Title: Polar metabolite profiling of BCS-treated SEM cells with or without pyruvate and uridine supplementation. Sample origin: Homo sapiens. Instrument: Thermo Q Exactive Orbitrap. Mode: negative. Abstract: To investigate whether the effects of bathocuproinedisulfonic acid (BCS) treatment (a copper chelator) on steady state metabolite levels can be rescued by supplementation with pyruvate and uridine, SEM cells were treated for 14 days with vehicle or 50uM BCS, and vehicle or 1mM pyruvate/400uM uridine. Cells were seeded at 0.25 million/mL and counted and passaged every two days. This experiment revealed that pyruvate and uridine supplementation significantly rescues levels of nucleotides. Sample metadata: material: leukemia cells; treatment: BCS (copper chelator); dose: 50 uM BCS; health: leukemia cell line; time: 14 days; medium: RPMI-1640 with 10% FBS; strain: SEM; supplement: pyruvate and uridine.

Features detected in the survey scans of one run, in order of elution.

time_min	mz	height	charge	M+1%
1.99	616.474	2.0e5	1	49
1.99	894.591	1.2e5	-	-
1.99	255.160	1.2e5	-	-
1.99	291.160	8.0e4	-	-
1.99	281.175	7.9e4	-	-
1.99	279.233	7.8e4	-	-
2.01	456.973	1.2e6	1	30
2.01	394.965	5.0e5	-	-
2.01	515.990	1.1e5	-	-
2.01	335.222	8.7e4	-	-
2.01	235.134	6.2e4	-	-
2.01	216.124	3.0e5	-	-
2.01	209.155	1.9e5	-	-
2.01	850.615	1.4e5	-	-
2.01	778.580	1.4e5	-	-
2.01	129.019	1.3e5	-	-
2.01	229.144	1.2e5	-	-
2.01	736.535	1.1e5	-	-
2.01	220.147	1.0e5	-	-
2.01	201.150	9.8e4	-	-
2.01	91.178	8.5e4	-	-
2.01	442.920	8.0e4	-	-
2.01	500.103	7.2e4	-	-
2.04	332.984	4.0e5	1	13
2.04	376.973	3.1e5	-	-
2.04	213.150	2.3e5	-	-
2.04	211.134	2.1e5	-	-
2.04	243.196	1.2e5	-	-
2.04	806.595	9.0e4	-	-
2.04	100.985	7.8e4	-	-
2.04	183.012	7.7e4	-	-
2.04	481.246	7.4e4	-	-
2.04	288.994	7.4e4	-	-
2.04	240.033	6.8e4	-	-
2.04	491.095	6.2e4	-	-
2.04	212.075	5.7e4	-	-
2.04	243.124	5.5e4	-	-
2.06	226.181	3.1e5	1	24
2.06	499.100	2.0e5	-	-
2.06	480.309	1.5e5	1	22
